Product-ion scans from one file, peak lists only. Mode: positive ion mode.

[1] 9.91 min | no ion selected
| 192.2 | 599 |;
| 195.1 | 400 |;
| 199.1 | 400 |;
| 200.9 | 999 |;
| 205.8 | 400 |;
| 212.2 | 400 |;
| 217.2 | 599 |;
| 224.0 | 400 |;
| 258.6 | 599 |;
| 417.3 | 599 |

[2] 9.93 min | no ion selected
| 186.1 | 999 |;
| 194.1 | 500 |;
| 202.2 | 500 |;
| 202.4 | 500 |;
| 207.8 | 500 |;
| 268.5 | 999 |;
| 280.4 | 999 |;
| 290.5 | 749 |;
| 340.6 | 749 |;
| 360.2 | 749 |

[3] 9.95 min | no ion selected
| 186.1 | 500 |;
| 191.8 | 500 |;
| 208.3 | 999 |;
| 214.2 | 500 |;
| 255.2 | 749 |;
| 256.2 | 749 |;
| 273.5 | 999 |;
| 288.8 | 749 |;
| 289.4 | 749 |;
| 331.5 | 749 |

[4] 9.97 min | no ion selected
| 194.2 | 999 |;
| 208.0 | 599 |;
| 225.2 | 599 |;
| 252.3 | 599 |;
| 258.8 | 599 |;
| 285.5 | 599 |;
| 310.5 | 599 |;
| 337.0 | 599 |;
| 340.3 | 599 |;
| 356.2 | 599 |

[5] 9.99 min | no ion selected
| 186.1 | 999 |;
| 197.6 | 666 |;
| 200.8 | 999 |;
| 205.5 | 666 |;
| 206.2 | 666 |;
| 208.4 | 999 |;
| 212.9 | 666 |;
| 224.9 | 666 |;
| 242.2 | 666 |;
| 247.1 | 666 |

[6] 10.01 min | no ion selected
| 201.3 | 500 |;
| 202.0 | 999 |;
| 208.2 | 749 |;
| 208.5 | 749 |;
| 211.2 | 749 |;
| 252.5 | 999 |;
| 261.3 | 749 |;
| 290.0 | 749 |;
| 300.3 | 749 |;
| 307.4 | 749 |

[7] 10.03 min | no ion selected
| 186.1 | 500 |;
| 187.6 | 500 |;
| 187.8 | 500 |;
| 191.9 | 500 |;
| 212.9 | 999 |;
| 246.6 | 749 |;
| 322.1 | 749 |;
| 322.6 | 749 |;
| 358.9 | 999 |;
| 384.5 | 749 |

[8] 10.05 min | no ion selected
| 185.0 | 143 |;
| 194.9 | 95 |;
| 199.2 | 95 |;
| 208.2 | 143 |;
| 228.2 | 143 |;
| 290.9 | 143 |;
| 312.4 | 190 |;
| 320.6 | 143 |;
| 322.0 | 999 |;
| 342.3 | 143 |

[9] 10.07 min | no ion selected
| 185.4 | 500 |;
| 195.0 | 500 |;
| 202.0 | 500 |;
| 202.3 | 999 |;
| 202.9 | 500 |;
| 206.1 | 500 |;
| 208.5 | 500 |;
| 258.0 | 749 |;
| 322.0 | 999 |;
| 322.1 | 749 |

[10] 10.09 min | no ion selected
| 215.5 | 375 |;
| 234.3 | 624 |;
| 258.0 | 375 |;
| 258.4 | 500 |;
| 276.3 | 999 |;
| 292.3 | 375 |;
| 304.1 | 874 |;
| 322.0 | 500 |;
| 322.4 | 624 |;
| 323.3 | 999 |

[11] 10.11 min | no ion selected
| 200.3 | 50 |;
| 208.0 | 50 |;
| 208.3 | 50 |;
| 242.7 | 67 |;
| 257.9 | 67 |;
| 304.1 | 67 |;
| 321.9 | 999 |;
| 322.3 | 117 |;
| 323.1 | 83 |;
| 323.3 | 67 |

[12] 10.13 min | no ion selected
| 286.0 | 210 |;
| 303.8 | 158 |;
| 304.1 | 158 |;
| 321.8 | 631 |;
| 322.2 | 999 |;
| 322.4 | 473 |;
| 322.7 | 421 |;
| 323.0 | 631 |;
| 325.9 | 210 |;
| 367.8 | 210 |

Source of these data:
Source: Homo sapiens
Acquired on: ABI Sciex 5500 QTrap
Material: breast cancer cells
Strain: BT-474
Time: 24 h
Dose: 20 nM
Method: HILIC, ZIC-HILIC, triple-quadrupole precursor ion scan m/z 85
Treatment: TVB-2640
Medium: RPMI-1640 with 10% dialyzed FBS
Title: Relative concentrations of acylcarnitines in BT-474 cells treated with FASN inhibitors TVB-2640 and TVB-3166
Repository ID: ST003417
